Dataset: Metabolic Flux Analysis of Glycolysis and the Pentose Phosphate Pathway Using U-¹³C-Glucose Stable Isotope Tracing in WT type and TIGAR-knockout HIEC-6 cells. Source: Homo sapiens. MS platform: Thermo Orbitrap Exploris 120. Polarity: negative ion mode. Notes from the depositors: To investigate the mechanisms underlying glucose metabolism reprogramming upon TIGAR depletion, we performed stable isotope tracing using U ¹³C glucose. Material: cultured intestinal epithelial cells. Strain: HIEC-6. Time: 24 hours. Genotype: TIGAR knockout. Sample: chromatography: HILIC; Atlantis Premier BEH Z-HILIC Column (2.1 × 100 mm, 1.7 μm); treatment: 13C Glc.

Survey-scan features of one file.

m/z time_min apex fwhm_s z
844.9638 4.31 4.0e5 6 -
750.9800 4.31 3.8e5 5 -
833.4846 4.31 3.0e5 3 -
897.9462 4.31 2.2e5 3 -
803.9623 4.31 2.1e5 3 -
423.1120 4.32 1.3e6 4 1
201.0255 4.32 9.7e5 14 -
926.9669 4.32 5.6e5 4 -
820.0632 4.32 3.1e5 3 -
915.9598 4.32 2.2e5 10 -
191.9838 4.32 6.2e5 8 -
217.0030 4.32 4.9e5 18 -
885.9652 4.32 3.0e5 6 -
832.9586 4.32 2.2e5 10 -
74.0247 4.33 7.2e5 3 -
650.0127 4.33 2.1e5 5 1
179.0561 4.33 2.4e5 6 -
656.0570 4.34 4.8e5 4 -
751.9533 4.34 2.3e5 8 -
143.9914 4.34 2.3e5 6 -
119.0170 4.34 7.4e5 2 -
492.0510 4.34 7.2e5 4 1
410.0479 4.34 4.6e5 5 -
738.0600 4.34 3.7e5 5 -
328.0449 4.34 3.1e5 4 -
955.9880 4.34 2.5e5 1 -
762.9605 4.34 2.0e5 2 -
574.0539 4.35 5.1e5 4 -
247.0451 4.35 3.5e5 3 -
223.0280 4.35 5.8e5 4 -
335.1477 4.35 2.4e5 7 1
305.0789 4.37 7.2e5 3 1
119.0543 4.37 2.5e5 2 -
351.0665 4.37 2.3e5 2 -
154.9473 4.37 2.3e5 3 -
119.0170 4.37 9.2e5 3 1
221.0307 4.37 6.1e5 3 -
194.9058 4.37 4.9e5 1 -
92.0345 4.37 3.4e5 10 -
249.0163 4.37 3.3e5 2 -
208.1190 4.37 2.9e5 4 -
203.0285 4.37 2.6e5 3 -
114.9493 4.37 2.1e5 3 -
223.0279 4.37 5.8e5 2 -
100.0404 4.37 3.0e5 5 -
290.0882 4.38 4.1e5 2 1
216.0990 4.38 4.4e5 2 1
158.9391 4.39 1.7e6 2 -
236.9712 4.40 1.4e6 13 -
191.9838 4.41 5.7e5 4 -
172.9579 4.42 2.9e5 4 -
141.0206 4.42 2.1e5 4 -
176.8952 4.44 2.7e5 1 -
156.0278 4.44 6.7e5 1 -
114.9341 4.44 5.7e5 3 -
158.9391 4.45 1.9e6 2 -
172.9579 4.45 8.2e5 1 -
85.0043 4.45 2.6e5 18 -
171.0387 4.45 6.2e5 1 1
178.9837 4.45 4.2e5 1 -
566.0432 4.45 3.1e5 2 1
648.0463 4.45 3.0e5 2 1
672.0075 4.45 2.6e5 2 -
128.0353 4.46 4.3e5 1 -
484.0401 4.46 3.4e5 2 1
196.9943 4.46 1.2e6 2 1
402.0370 4.46 5.1e5 2 1
314.9302 4.46 4.5e5 3 -
238.0309 4.46 3.7e5 2 -
221.0307 4.46 3.6e5 2 -
203.0285 4.46 3.3e5 2 -
249.9867 4.46 3.0e5 2 -
156.9444 4.46 2.6e5 3 -
298.1296 4.46 2.3e5 9 -
256.9611 4.46 2.1e5 2 -
172.9579 4.46 1.9e6 2 -
117.9287 4.46 1.7e6 4 1
171.0387 4.46 1.6e6 1 1
236.9528 4.46 1.1e6 3 -
114.9341 4.46 7.5e5 2 -
237.0915 4.46 7.3e5 6 -
320.0340 4.46 6.9e5 2 -
139.0434 4.46 6.3e5 3 -
215.0649 4.46 5.3e5 2 -
89.0244 4.46 5.3e5 4 -
92.0345 4.46 4.9e5 4 -
118.9269 4.46 4.6e5 4 -
232.9247 4.46 4.4e5 2 -
189.9656 4.46 4.1e5 2 -
335.0449 4.46 3.4e5 2 -
417.0480 4.46 3.0e5 2 -
208.9740 4.46 3.0e5 2 -
499.0511 4.46 3.0e5 2 1
581.0541 4.46 2.5e5 2 -
663.0571 4.46 2.5e5 2 -
273.8831 4.46 2.2e5 2 -
195.9058 4.47 1.5e6 3 1
272.8832 4.47 1.1e6 2 -
192.9114 4.47 6.2e5 3 -
176.8953 4.47 5.5e5 2 -
250.9846 4.47 5.1e5 2 -
265.9955 4.47 4.0e5 2 -
290.0882 4.47 3.1e5 3 1
190.9634 4.47 2.9e5 2 -
196.9027 4.47 2.7e5 3 -
218.9422 4.47 2.6e5 3 -
170.0572 4.47 2.2e5 3 -
259.0911 4.47 2.1e5 2 -
88.0404 4.47 1.3e6 3 -
82.9541 4.47 9.8e5 1 -
135.0299 4.47 5.5e5 4 -
128.0545 4.47 4.3e5 2 -
83.0251 4.47 3.0e5 9 -
84.9512 4.47 2.8e5 1 -
204.9764 4.47 2.6e5 2 -
177.9031 4.47 2.1e5 3 -
264.9974 4.47 2.0e5 2 -
195.0510 4.48 2.0e6 2 1
179.0561 4.48 2.8e5 3 -
72.0091 4.48 2.2e5 2 -
167.0438 4.48 1.6e6 2 1
245.0432 4.48 1.5e6 3 -
251.0633 4.48 1.2e6 3 -
314.1101 4.48 6.3e5 1 -
203.0205 4.48 5.8e5 6 -
487.1781 4.48 3.8e5 2 1
499.2184 4.48 3.3e5 3 -
332.0898 4.48 3.2e5 2 -
248.0532 4.48 3.1e5 2 -
406.0820 4.48 2.0e5 1 -
100.9336 4.49 1.7e6 2 -
98.9491 4.49 3.2e5 7 -
259.9849 4.49 2.1e5 2 -
727.1731 4.49 2.0e5 1 -
322.1133 4.49 1.1e6 5 -
258.9870 4.49 4.2e5 2 -
253.0864 4.50 8.1e5 2 1
168.9893 4.50 3.7e5 24 -
228.0684 4.50 3.6e5 6 -
129.0580 4.50 3.4e5 3 -
813.2213 4.50 3.1e5 4 -
107.0251 4.50 2.4e5 3 -
283.2642 4.50 2.3e5 27 -
564.1703 4.50 2.1e5 4 -
314.1102 4.50 1.1e6 3 -
395.1160 4.50 1.0e6 4 1
335.0950 4.50 2.9e5 4 -
516.0995 4.50 2.5e5 3 -
101.0720 4.51 1.8e6 2 -
146.0590 4.51 1.8e6 3 1
494.1175 4.51 1.2e6 2 -
348.0485 4.51 8.9e5 3 1
101.9338 4.51 6.9e5 2 -
830.2203 4.51 4.9e5 2 1
116.9209 4.51 4.6e5 1 -
899.2689 4.51 4.2e5 3 -
330.0243 4.51 4.1e5 3 -
200.9973 4.51 3.6e5 2 -
661.1710 4.51 3.3e5 2 -
253.9875 4.51 2.9e5 2 -
707.1736 4.51 2.4e5 2 -
137.0357 4.51 2.3e5 5 -
497.1380 4.51 2.2e5 2 -
97.0407 4.51 2.1e5 3 -
84.0455 4.51 1.8e6 3 1
99.9496 4.51 1.6e6 2 -
817.2663 4.51 1.6e6 2 1
563.1671 4.51 1.2e6 4 -
125.0357 4.51 1.1e6 3 -
731.2181 4.51 8.6e5 3 -
347.0506 4.51 8.4e5 3 1
985.3166 4.51 8.0e5 2 1
493.1198 4.51 7.2e5 2 -
132.9235 4.51 6.2e5 2 -
262.0005 4.51 5.4e5 4 -
82.0298 4.51 5.3e5 3 -
329.0870 4.51 4.5e5 3 -
164.9762 4.51 4.4e5 2 -
829.2219 4.51 4.1e5 2 -
183.9869 4.51 3.5e5 2 -
261.0027 4.51 3.3e5 4 -
98.0247 4.51 3.1e5 4 -
317.1263 4.51 3.1e5 3 -
665.1888 4.51 3.0e5 2 -
671.1969 4.51 2.9e5 3 -
142.9442 4.51 2.5e5 2 -
98.9392 4.51 2.4e5 2 -
833.2398 4.51 2.3e5 3 -
102.9320 4.51 2.3e5 2 -
113.9263 4.51 2.2e5 2 -
86.0247 4.51 2.2e5 2 -
203.0866 4.51 1.7e6 3 -
244.9740 4.51 1.3e6 3 -
99.0564 4.51 4.3e5 3 -
662.1690 4.51 3.8e5 2 1
149.0753 4.51 3.1e5 2 -
875.2243 4.51 2.4e5 1 -
999.2715 4.51 2.1e5 1 -
332.0197 4.51 2.0e5 3 -
130.0874 4.52 4.9e5 34 -
295.1024 4.52 2.9e5 4 -
243.9761 4.52 1.3e6 4 -
199.9863 4.52 2.7e5 4 -
732.2210 4.52 2.6e5 3 -
900.2719 4.52 2.1e5 3 -
114.9493 4.53 5.0e5 10 -
245.9716 4.53 4.8e5 4 -
585.1489 4.53 2.3e5 2 -
503.1460 4.53 2.2e5 4 -
645.1703 4.54 5.2e5 4 -
477.1191 4.54 5.0e5 5 -
559.1220 4.54 3.7e5 2 -
727.1732 4.54 2.9e5 2 1
499.1011 4.54 2.8e5 2 -
667.1521 4.54 2.1e5 3 -
159.9392 4.54 6.9e5 6 -
641.1253 4.54 2.6e5 2 -
581.1043 4.54 2.2e5 2 -
114.9341 4.55 6.2e5 1 -
154.9474 4.55 5.0e5 1 -
249.0469 4.55 4.0e5 4 -
142.9250 4.55 3.5e5 4 -
391.0710 4.55 3.0e5 4 -
309.0681 4.55 2.9e5 4 -
473.0741 4.55 2.5e5 3 -
413.0530 4.55 4.5e5 3 1
331.0500 4.55 3.0e5 3 -
555.0772 4.55 2.3e5 3 -
99.9258 4.56 4.2e5 10 -
495.0562 4.56 3.0e5 3 -
161.9356 4.56 2.3e5 7 -
508.0095 4.56 2.2e5 3 1
272.8832 4.56 6.2e5 2 -
172.9579 4.56 3.4e5 4 -
128.0353 4.56 1.3e6 3 -
191.9838 4.56 5.4e5 4 -
238.9128 4.56 4.2e5 4 -
195.9058 4.57 1.3e6 2 1
114.9341 4.57 7.2e5 2 -
236.9528 4.57 4.2e5 3 -
192.9114 4.57 4.1e5 3 -
176.8953 4.57 3.9e5 2 -
317.9768 4.57 3.6e5 5 1
142.9250 4.57 3.3e5 2 -
577.0592 4.57 2.0e5 3 1
387.0261 4.57 5.8e5 4 1
481.9828 4.57 3.9e5 3 -
469.0291 4.57 2.8e5 4 1
480.9851 4.57 2.1e5 3 -
223.0200 4.58 6.4e5 7 1
551.0325 4.58 2.3e5 3 -
191.9837 4.58 6.5e5 1 1
134.8947 4.58 4.8e5 4 -
399.9796 4.58 2.7e5 4 -
305.0231 4.59 8.4e5 4 1
142.0203 4.59 4.0e5 5 -
271.0009 4.59 6.8e5 41 -
191.9838 4.59 5.5e5 4 1
171.0063 4.59 4.0e5 1 -
131.0462 4.60 4.9e5 1 -
481.0080 4.60 2.6e5 2 -
209.1547 4.60 5.0e5 5 -
190.9860 4.60 2.4e5 6 -
399.0050 4.60 2.1e5 3 -
286.1021 4.60 1.5e6 2 1
74.0247 4.60 1.4e6 2 -
113.0356 4.60 7.5e5 1 -
146.0652 4.60 6.0e5 2 -
156.0059 4.60 2.5e5 4 -
195.0510 4.61 1.3e6 4 1
402.1646 4.61 1.0e6 2 1
168.0431 4.61 5.3e5 1 -
259.0911 4.61 3.5e5 2 -
405.1746 4.61 3.2e5 2 -
152.9958 4.61 7.3e5 3 -
175.0724 4.61 5.7e5 2 -
375.1537 4.61 3.7e5 2 1
401.1298 4.61 3.3e5 3 -
480.1228 4.61 3.3e5 3 1
165.0404 4.61 2.7e5 4 -
658.2328 4.61 2.6e5 2 1
356.0398 4.61 2.4e5 2 -
197.0221 4.61 2.1e5 2 -
299.0971 4.62 1.2e6 2 1
398.1197 4.62 1.0e6 3 1
573.2195 4.62 8.0e5 2 1
171.0064 4.62 7.9e5 2 -
78.9590 4.62 5.9e5 3 -
576.2296 4.62 5.7e5 2 1
388.1490 4.62 5.3e5 2 1
737.2258 4.62 4.1e5 2 1
308.0979 4.62 2.7e5 2 -
740.2359 4.62 2.7e5 2 1
253.1445 4.62 2.5e5 4 -
830.3221 4.62 2.4e5 2 1
174.0164 4.62 2.4e5 3 -
833.3323 4.62 2.3e5 2 1
243.0770 4.62 2.0e5 3 -
378.1517 4.62 1.9e6 3 1
113.0357 4.62 1.3e6 2 1
655.2228 4.62 5.5e5 2 1
95.0251 4.62 2.5e5 2 -
257.0431 4.62 2.4e5 2 -
288.1202 4.62 2.2e5 2 -
912.3252 4.62 2.1e5 2 1
114.0197 4.63 7.3e5 2 -
285.0816 4.63 5.1e5 2 1
384.1719 4.63 4.9e5 4 -
245.0756 4.63 2.0e6 2 1
186.0383 4.63 6.2e5 1 -
364.1482 4.63 5.9e5 2 1
246.9871 4.63 2.0e5 2 -
361.1381 4.64 1.9e6 2 1
107.0453 4.64 5.7e5 1 -
261.0809 4.64 2.5e5 3 1
72.0091 4.64 7.8e5 2 -
102.0561 4.64 2.0e5 3 -
281.0867 4.65 1.1e6 4 -
189.0129 4.65 6.0e5 1 -
234.0699 4.65 1.9e6 3 -
144.0278 4.65 2.9e5 5 -
105.0387 4.65 1.4e6 2 1
232.0569 4.65 3.4e5 3 -
72.0091 4.66 9.3e5 2 -
191.9838 4.66 5.5e5 2 -
220.9740 4.66 4.9e5 4 -
219.9762 4.66 3.6e5 4 -
371.0379 4.66 2.3e5 2 -
201.0493 4.66 2.0e5 4 -
131.0464 4.66 1.1e6 2 -
265.9954 4.66 5.3e5 3 1
144.9441 4.66 3.7e5 4 -
264.9976 4.66 2.7e5 3 1
477.0690 4.66 2.2e5 2 -
100.9336 4.67 3.9e5 3 -
458.1918 4.67 6.4e5 3 1
446.1515 4.67 3.3e5 3 1
115.9207 4.67 3.2e5 4 -
189.0129 4.68 1.4e6 2 1
191.9838 4.68 5.3e5 1 -
268.0414 4.68 2.0e5 5 -
186.0384 4.68 1.4e6 4 1
114.9341 4.68 4.1e5 2 -
350.0444 4.68 2.0e5 4 -
161.9939 4.69 4.1e5 3 -
179.0560 4.69 2.8e5 1 -
432.0475 4.69 2.3e5 4 1
287.1361 4.69 2.4e5 3 1
236.9528 4.70 5.4e5 4 -
189.0129 4.70 1.2e6 2 -
272.8832 4.70 5.5e5 3 -
105.0387 4.70 4.2e5 1 -
195.9058 4.70 1.4e6 3 1
117.9287 4.70 1.2e6 5 1
114.9341 4.70 5.8e5 3 -
192.9114 4.70 5.5e5 3 -
176.8953 4.70 4.2e5 3 -
118.9269 4.70 2.9e5 5 -
196.9026 4.70 2.3e5 3 -
304.9790 4.70 2.1e5 4 1
161.0455 4.71 3.1e5 1 -
399.9796 4.71 2.1e5 3 -
387.0261 4.71 3.3e5 4 1
105.0386 4.71 2.6e5 1 -
201.0255 4.72 1.1e6 16 -
172.1089 4.72 2.5e5 1 -
215.0329 4.72 8.1e5 2 1
191.9839 4.72 5.9e5 4 -
199.0915 4.72 3.5e5 1 -
481.9829 4.72 2.7e5 3 -
242.9602 4.72 2.7e5 2 -
279.9809 4.72 2.2e5 2 1
161.0456 4.73 8.0e5 2 -
239.0772 4.73 7.3e5 2 -
87.0562 4.73 4.1e5 1 -
308.0988 4.73 3.3e5 2 1
87.0087 4.73 3.1e5 2 -
238.9688 4.73 2.2e5 5 -
391.1415 4.73 2.0e5 2 -
162.0682 4.73 2.2e5 2 -
343.1234 4.74 1.6e6 2 1
301.0766 4.74 1.5e6 2 1
572.2713 4.74 3.1e5 2 -
462.1083 4.74 3.0e5 2 -
402.0871 4.74 2.1e5 1 -
180.0778 4.74 2.0e6 1 -
490.1287 4.74 1.3e6 2 -
238.0809 4.74 7.6e5 2 -
320.0840 4.74 3.7e5 2 -
619.1932 4.74 2.8e5 2 -
286.1240 4.74 2.7e5 3 -
493.1176 4.74 4.7e5 4 -
512.1046 4.74 2.2e5 4 -
344.1575 4.74 2.0e5 2 -
785.3127 4.75 4.1e5 2 -
260.1162 4.75 3.1e5 2 -
471.1609 4.75 3.1e5 4 -
252.0082 4.75 2.2e5 2 -
694.2752 4.76 1.8e6 3 1
933.3632 4.76 6.0e5 3 1
